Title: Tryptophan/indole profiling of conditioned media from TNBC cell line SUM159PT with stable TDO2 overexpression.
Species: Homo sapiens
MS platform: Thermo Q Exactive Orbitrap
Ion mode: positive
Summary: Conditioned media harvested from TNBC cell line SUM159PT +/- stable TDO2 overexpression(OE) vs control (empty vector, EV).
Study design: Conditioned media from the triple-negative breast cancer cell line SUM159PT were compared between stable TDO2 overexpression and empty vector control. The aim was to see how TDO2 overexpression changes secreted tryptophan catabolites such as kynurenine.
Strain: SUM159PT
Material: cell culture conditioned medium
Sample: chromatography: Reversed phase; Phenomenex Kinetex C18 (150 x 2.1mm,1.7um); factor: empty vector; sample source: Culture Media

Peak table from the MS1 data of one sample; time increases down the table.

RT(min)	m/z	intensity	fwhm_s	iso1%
0.57	296.971	3.6e5	2	-
0.57	402.902	4.5e5	1	-
0.57	282.905	4.4e5	1	-
0.57	350.892	4.2e5	1	-
0.57	266.927	4.1e5	1	-
0.57	418.879	4.0e5	1	-
0.57	318.937	3.1e5	1	-
0.57	538.876	2.7e5	1	-
0.57	606.863	2.1e5	1	-
0.57	231.065	2.0e5	1	-
0.57	175.109	1.8e5	4	-
0.57	146.165	1.7e5	4	-
0.58	372.881	4.8e5	2	-
0.58	508.856	4.2e5	2	-
0.58	168.966	3.8e5	2	-
0.58	470.889	3.0e5	1	-
0.58	332.935	3.0e5	2	-
0.58	177.996	2.8e5	2	-
0.58	206.954	2.7e5	2	-
0.58	205.957	2.1e5	2	-
0.58	209.946	2.1e5	2	-
0.58	410.916	1.9e5	2	-
0.58	297.025	1.4e5	2	-
0.58	237.069	1.1e5	1	-
0.58	261.960	9.7e4	1	-
0.58	186.118	8.6e4	2	-
0.59	612.881	5.8e5	2	-
0.59	440.868	5.2e5	2	-
0.59	816.843	3.1e5	2	-
0.59	644.831	2.3e5	2	-
0.59	780.807	1.8e5	2	-
0.59	468.910	1.3e5	2	-
0.59	952.818	1.1e5	1	-
0.59	673.847	1.1e5	1	-
0.59	764.833	5.7e5	2	-
0.59	680.868	4.9e5	2	-
0.59	832.820	3.7e5	2	-
0.59	748.856	3.6e5	2	33
0.59	900.807	3.2e5	2	-
0.59	665.860	3.1e5	1	-
0.59	733.848	2.9e5	2	-
0.59	576.843	2.6e5	2	-
0.59	381.023	2.4e5	2	-
0.59	884.830	2.2e5	2	-
0.59	767.841	2.2e5	1	-
0.59	304.941	2.0e5	2	-
0.59	712.819	2.0e5	2	-
0.59	657.872	1.9e5	1	-
0.59	652.972	1.8e5	2	-
0.59	584.985	1.7e5	2	-
0.59	968.795	1.6e5	1	-
0.59	666.987	1.5e5	2	-
0.59	848.793	1.4e5	1	-
0.59	292.914	9.8e4	1	-
0.60	155.079	5.6e5	4	-
0.60	336.015	4.0e5	3	-
0.60	872.832	3.7e5	1	-
0.60	744.843	3.5e5	1	-
0.60	270.977	3.4e5	3	-
0.60	676.856	3.3e5	1	-
0.60	463.025	2.9e5	2	-
0.60	395.038	2.7e5	2	-
0.60	699.854	2.6e5	1	-
0.60	703.364	2.6e5	2	-
0.60	531.012	2.6e5	2	-
0.60	449.010	2.6e5	2	-
0.60	737.358	2.5e5	1	-
0.60	631.867	2.3e5	2	-
0.60	268.027	2.2e5	2	-
0.60	691.865	1.7e5	1	-
0.60	601.383	1.6e5	1	-
0.60	562.953	1.5e5	2	-
0.60	528.960	8.9e4	1	-
0.60	189.160	5.7e5	3	-
0.60	718.836	5.7e5	2	-
0.60	627.007	5.3e5	2	-
0.60	974.812	5.0e5	2	-
0.60	786.824	4.1e5	1	-
0.60	259.064	3.9e5	3	-
0.60	694.994	3.5e5	2	-
0.60	710.849	3.4e5	1	-
0.60	245.048	3.1e5	3	-
0.60	854.811	3.0e5	2	-
0.60	70.540	2.9e5	2	-
0.60	778.837	2.8e5	1	-
0.60	78.094	2.7e5	1	-
0.60	516.997	2.7e5	2	-
0.60	762.981	2.4e5	2	-
0.60	642.862	2.4e5	1	-
0.60	940.819	2.4e5	1	-
0.60	812.830	2.2e5	2	-
0.60	669.370	2.2e5	2	-
0.60	599.000	2.1e5	2	-
0.60	628.941	2.1e5	1	-
0.60	664.935	2.0e5	1	-
0.60	630.940	2.0e5	1	-
0.60	608.868	1.9e5	2	-
0.60	85.648	1.9e5	1	-
0.60	471.990	1.8e5	2	-
0.60	539.977	1.8e5	2	-
0.60	830.968	1.6e5	1	-
0.60	596.947	1.5e5	1	-
0.60	635.377	1.5e5	1	-
0.60	532.894	1.4e5	1	-
0.60	122.924	1.1e5	1	-
0.61	322.886	4.7e5	2	-
0.61	436.879	3.8e5	1	-
0.61	696.928	3.6e5	1	-
0.61	894.955	3.6e5	1	-
0.61	175.111	3.5e5	4	-
0.61	175.125	2.9e5	5	-
0.61	160.968	2.1e5	2	-
0.61	258.899	2.0e5	1	-
0.61	404.002	1.9e5	2	-
0.61	697.848	1.8e5	2	-
0.61	312.999	1.7e5	1	-
0.61	220.080	1.1e5	2	-
0.61	135.003	5.9e5	4	-
0.61	120.003	5.7e5	2	-
0.61	367.031	5.4e5	2	-
0.61	327.015	4.5e5	1	-
0.61	254.899	4.3e5	2	-
0.61	150.014	4.2e5	4	-
0.61	435.018	3.8e5	1	-
0.61	186.912	3.7e5	2	-
0.61	368.892	3.6e5	1	-
0.61	381.079	2.9e5	3	-
0.61	105.042	2.8e5	4	-
0.61	199.991	2.7e5	4	-
0.61	259.028	2.2e5	2	-
0.61	301.141	2.1e5	4	-
0.61	318.079	1.7e5	1	-
0.62	479.000	5.6e5	1	-
0.62	680.965	5.6e5	1	-
0.62	286.907	5.6e5	2	-
0.62	177.025	5.5e5	4	-
0.62	324.096	4.1e5	2	-
0.62	345.029	4.1e5	1	-
0.62	546.987	4.0e5	1	-
0.62	433.092	4.0e5	2	-
0.62	271.039	4.0e5	2	-
0.62	235.056	2.8e5	3	-
0.62	198.098	1.5e5	2	-
0.62	189.062	1.4e5	2	-
0.62	180.057	1.4e5	1	-
0.62	468.971	5.7e5	1	-
0.62	534.961	4.5e5	1	-
0.62	348.079	3.6e5	1	-
0.62	180.074	3.3e5	2	-
0.62	536.958	3.2e5	1	-
0.62	479.163	2.9e5	1	-
0.62	244.870	2.7e5	2	-
0.62	245.063	2.5e5	2	-
0.62	290.875	2.4e5	1	-
0.62	65.271	2.1e5	2	-
0.63	222.868	5.9e5	1	-
0.63	210.888	4.2e5	2	-
0.63	213.075	4.1e5	3	-
0.63	224.865	3.5e5	1	-
0.63	335.000	2.9e5	1	-
0.63	249.035	1.3e5	1	-
0.63	221.042	1.1e5	2	-
0.63	136.048	5.7e5	2	-
0.63	514.903	5.3e5	2	-
0.63	326.805	4.6e5	1	-
0.63	402.980	3.9e5	1	-
0.63	601.108	3.7e5	2	-
0.63	659.067	3.0e5	2	-
0.63	224.885	3.0e5	4	-
0.63	357.002	2.9e5	2	-
0.63	255.059	2.5e5	2	-
0.63	661.064	2.2e5	2	-
0.63	315.015	2.1e5	1	-
0.63	776.981	1.9e5	1	-
0.63	358.999	1.7e5	2	-
0.63	774.984	1.3e5	1	-
0.63	630.821	1.2e5	1	-
0.63	145.047	1.2e5	2	-
0.63	191.977	9.4e4	3	-
0.64	280.847	5.6e5	3	-
0.64	572.862	5.6e5	2	-
0.64	460.939	5.5e5	2	-
0.64	576.856	5.4e5	2	-
0.64	133.061	5.3e5	2	-
0.64	155.043	5.3e5	3	-
0.64	550.880	5.0e5	2	-
0.64	554.874	4.9e5	1	-
0.64	240.104	4.7e5	2	-
0.64	492.921	4.6e5	1	-
0.64	102.055	4.5e5	4	-
0.64	106.050	4.3e5	2	-
0.64	142.901	4.3e5	2	-
0.64	435.199	4.3e5	2	-
0.64	158.092	4.2e5	4	-
0.64	318.773	4.2e5	1	-
0.64	668.794	3.7e5	1	-
0.64	170.092	3.4e5	2	-
0.64	518.898	3.4e5	2	-
0.64	282.844	3.4e5	3	-
0.64	670.791	3.4e5	1	-
